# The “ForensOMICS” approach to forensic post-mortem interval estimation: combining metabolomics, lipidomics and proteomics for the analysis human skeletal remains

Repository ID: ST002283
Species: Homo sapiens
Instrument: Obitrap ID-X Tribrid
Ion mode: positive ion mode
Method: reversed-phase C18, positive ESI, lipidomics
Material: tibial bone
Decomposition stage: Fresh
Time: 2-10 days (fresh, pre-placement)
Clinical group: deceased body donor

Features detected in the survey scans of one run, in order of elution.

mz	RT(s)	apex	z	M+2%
909.7768	779	1.2e6	-	-
666.6167	779	4.8e5	1	-
369.3519	779	3.0e5	-	-
936.8358	779	2.8e5	-	-
859.0994	779	2.8e5	-	-
946.1499	779	2.4e5	-	-
956.8596	780	1.3e6	-	-
910.8195	780	1.2e6	1	-
933.7868	780	3.7e5	-	-
539.0492	781	3.0e5	-	-
912.8318	782	5.3e5	-	-
938.8494	782	3.2e5	1	-
884.8047	783	1.4e6	1	-
867.8118	783	7.4e5	1	-
806.7582	783	4.3e5	1	-
846.7528	783	1.4e6	1	-
872.7685	783	1.3e6	1	-
898.7833	783	1.1e6	1	-
838.7840	783	1.1e6	1	23
452.3217	783	9.1e5	-	-
822.7522	783	8.4e5	-	-
820.7369	783	5.6e5	1	-
926.8141	783	3.9e5	-	-
889.7607	783	3.7e5	-	-
863.7443	784	3.7e5	-	-
832.7742	784	1.1e6	1	-
980.8627	785	3.0e5	1	-
862.7837	787	1.3e6	1	-
888.7997	787	1.1e6	1	-
872.7683	787	8.1e5	-	-
822.7534	787	6.8e5	1	-
921.7862	787	6.4e5	1	32
982.8772	787	5.8e5	1	27
846.7531	787	5.5e5	1	-
924.1380	787	4.5e5	-	-
519.0421	787	4.5e5	-	-
911.7447	787	4.0e5	-	-
820.7376	787	3.7e5	-	-
943.8459	787	3.3e5	-	-
869.7552	788	1.1e6	1	25
616.9589	789	2.6e5	-	-
822.5721	790	3.3e5	-	-
942.8450	790	3.3e5	-	-
912.7484	790	2.5e5	-	-
914.8508	790	8.3e5	1	-
839.7443	790	4.6e5	1	20
813.7294	790	4.3e5	1	-
783.7620	790	3.8e5	-	-
717.5189	790	2.8e5	-	-
924.6399	790	2.5e5	-	-
804.5661	791	2.4e5	-	-
782.7585	792	6.3e5	-	-
849.7718	792	6.5e5	-	-
513.8425	792	5.4e5	-	-
865.7601	793	3.8e5	1	30
577.7435	794	5.9e5	1	-
524.3742	794	3.8e5	-	-
910.8204	794	3.8e5	-	-
880.6137	794	3.7e5	-	-
583.0751	794	3.6e5	-	-
549.5066	794	3.2e5	-	-
510.0330	794	2.6e5	-	-
898.7834	796	1.0e6	-	-
822.7521	796	6.5e5	1	-
926.8143	796	4.2e5	-	-
879.7398	796	3.5e5	-	-
519.3765	796	3.2e5	-	-
549.0617	796	3.0e5	-	-
936.8372	796	2.5e5	-	-
972.8920	800	4.4e5	1	-
951.7755	800	3.4e5	1	-
967.7454	801	2.4e5	1	-
956.8609	801	1.1e6	-	-
651.4545	801	3.0e5	-	-
837.0888	801	2.4e5	-	-
975.9040	802	3.1e5	1	-
905.7494	802	4.7e5	-	-
925.7602	803	1.1e6	1	28
605.5503	803	5.1e5	1	-
899.7445	803	4.2e5	1	-
603.5337	803	2.9e5	-	-
946.1512	803	2.9e5	2	-
968.1655	803	2.9e5	2	-
984.8914	803	2.8e5	-	-
666.1308	803	2.6e5	-	-
852.7995	803	1.4e6	1	25
957.8635	803	9.3e5	-	-
921.8647	803	6.4e5	-	-
866.5984	803	2.7e5	-	-
866.0969	805	4.8e5	-	-
822.7901	805	2.6e5	-	-
938.8517	808	5.8e5	1	-
912.8361	809	6.6e5	1	-
578.4126	809	3.2e5	-	-
834.7896	810	8.4e5	1	-
696.6642	810	4.1e5	1	-
865.7602	810	2.5e5	1	-
866.8144	810	3.0e5	-	-
898.7851	811	1.4e6	1	-
928.8298	811	1.4e6	1	-
822.7524	811	1.1e6	-	-
881.7530	811	6.9e5	-	-
907.7698	811	6.1e5	-	-
924.8011	811	3.5e5	-	-
824.7666	811	3.0e5	-	-
369.3519	812	1.1e6	1	-
668.6332	812	3.0e5	1	-
867.8186	812	2.9e5	-	-
915.8528	812	2.5e5	-	-
894.8392	815	5.5e5	-	-
944.8615	815	5.3e5	1	-
583.0749	815	4.0e5	-	-
923.8014	815	2.5e5	-	-
916.8664	816	1.3e6	-	-
946.8764	816	1.0e6	1	25
893.7897	816	3.8e5	1	-
867.7753	818	9.2e5	1	25
917.8702	818	8.1e5	-	-
845.7934	818	2.9e5	1	-
819.7786	819	2.8e5	1	-
841.7600	819	5.9e5	1	-
903.8179	820	1.2e6	-	-
839.8195	820	3.5e5	-	-
892.8611	820	2.9e5	-	-
810.7895	821	8.4e5	1	16
986.9079	828	8.0e5	1	26
900.7993	828	8.1e5	1	-
875.7873	828	7.8e5	-	-
848.7678	828	6.8e5	1	-
930.8455	828	5.8e5	-	-
984.8935	828	5.8e5	1	-
905.8336	828	5.7e5	-	-
928.8303	828	3.4e5	-	-
872.7693	828	3.2e5	-	-
937.8179	829	4.6e5	1	25
911.8020	830	8.5e5	1	25
940.8674	830	2.6e5	1	-
880.8306	831	6.1e5	1	-
948.8926	831	3.1e5	-	-
937.8874	831	2.4e5	-	-
554.3917	834	2.8e5	-	-
904.8288	835	1.3e6	1	-
878.8109	835	5.8e5	-	-
513.8423	835	5.4e5	-	-
666.4659	837	2.4e5	-	-
888.8359	838	5.6e5	1	-
862.8207	839	3.4e5	1	-
824.7620	840	1.1e6	-	-
907.7704	840	6.4e5	-	-
796.7360	840	5.0e5	-	-
1096.7909	840	4.1e5	-	-
378.3303	840	3.2e5	-	-
444.3325	840	3.0e5	-	-
642.4786	840	2.7e5	-	-
1185.8456	840	2.7e5	-	-
497.3878	840	2.5e5	-	-
519.7112	840	2.4e5	-	-
1169.8515	846	4.4e5	-	-
916.8670	846	3.1e5	1	-
918.8821	846	8.1e5	1	24
510.4361	847	3.2e5	1	-
838.8206	848	4.7e5	1	-
549.0617	851	3.6e5	-	-
470.3504	851	3.2e5	-	-
945.6500	851	3.0e5	-	-
690.9963	851	2.7e5	-	-
777.5759	851	2.4e5	-	-
986.9093	853	6.2e5	1	-
960.8937	855	4.7e5	-	-
961.8972	857	3.6e5	1	-
934.8779	858	5.1e5	1	-
908.8624	859	3.3e5	1	-
491.8759	862	4.1e5	-	-
852.7926	864	8.3e5	-	-
881.7529	864	7.3e5	-	-
824.7640	864	7.1e5	-	-
907.7694	864	6.3e5	-	-
1140.8175	864	4.2e5	-	-
1184.8437	864	3.7e5	-	-
796.7361	864	3.2e5	-	-
881.1159	864	2.5e5	-	-
761.5459	864	2.5e5	-	-
879.7397	868	3.0e5	-	-
844.5855	868	3.0e5	-	-
846.7530	870	1.3e6	1	-
898.7842	870	9.2e5	1	-
822.7519	870	8.8e5	1	-
928.8304	870	8.4e5	1	-
820.7377	870	6.5e5	1	-
513.8423	870	6.4e5	-	-
931.8497	870	6.4e5	-	-
926.8147	870	3.0e5	-	-
539.3835	871	3.6e5	-	-
923.6364	871	3.7e5	-	-
887.6079	871	3.1e5	-	-
598.0846	872	2.8e5	-	-
892.8671	875	3.1e5	1	-
1030.9510	881	7.4e5	1	30
504.3675	889	2.7e5	-	-
901.8035	889	8.8e5	-	-
